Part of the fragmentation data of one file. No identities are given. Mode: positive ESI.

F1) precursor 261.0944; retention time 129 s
(68.9828, 411), (81.0339, 999), (221.5672, 540)

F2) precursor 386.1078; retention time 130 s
(113.5982, 999)

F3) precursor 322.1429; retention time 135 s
(76.4707, 843), (222.4274, 999)

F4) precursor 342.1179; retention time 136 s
(60.1394, 999), (113.1023, 938)

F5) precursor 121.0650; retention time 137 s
(67.7270, 294), (91.0545, 999)

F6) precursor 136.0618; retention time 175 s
(62.1012, 999)

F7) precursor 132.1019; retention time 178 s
(64.6152, 826), (68.6806, 841), (69.3160, 959), (90.1897, 999)

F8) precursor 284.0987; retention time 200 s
(110.0349, 578), (269.9753, 999)

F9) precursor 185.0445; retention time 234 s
(55.0547, 204), (107.3650, 116), (155.0336, 999)

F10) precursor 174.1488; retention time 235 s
(58.0658, 150), (174.1488, 999)

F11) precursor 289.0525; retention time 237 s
(136.4017, 133), (203.0529, 362), (289.0528, 999)

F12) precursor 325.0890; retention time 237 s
(148.4761, 999)

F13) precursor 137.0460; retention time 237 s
(84.3612, 999)

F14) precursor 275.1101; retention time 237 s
(275.1100, 999)

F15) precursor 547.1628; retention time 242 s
(86.7443, 933), (177.7986, 999)

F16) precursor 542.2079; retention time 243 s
(109.0652, 736), (119.0491, 999)

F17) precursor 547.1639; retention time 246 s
(86.1907, 999), (152.9500, 953)

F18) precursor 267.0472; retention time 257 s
(267.0473, 999)

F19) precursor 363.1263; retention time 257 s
(87.8228, 999)

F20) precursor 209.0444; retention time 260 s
(121.0287, 999)

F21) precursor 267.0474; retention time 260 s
(267.0475, 999)

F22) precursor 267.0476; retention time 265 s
(146.8521, 890), (221.5663, 999)

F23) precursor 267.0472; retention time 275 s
(218.8145, 739), (222.9587, 999)

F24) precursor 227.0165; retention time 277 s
(59.0318, 999), (67.0547, 232), (73.0472, 479), (121.0284, 213), (167.0702, 915), (209.0069, 604)

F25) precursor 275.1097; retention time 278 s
(117.3480, 214), (125.0234, 466), (215.0197, 999), (257.0273, 638)

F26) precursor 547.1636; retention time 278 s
(55.3385, 302), (203.0528, 999)

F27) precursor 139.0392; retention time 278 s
(51.5390, 924), (51.8087, 999), (66.6231, 947)

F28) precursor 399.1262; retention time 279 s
(71.9892, 956), (118.1944, 835), (159.1278, 999)

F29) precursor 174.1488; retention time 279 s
(58.0658, 999)

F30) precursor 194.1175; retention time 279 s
(85.7382, 129), (107.0496, 999)
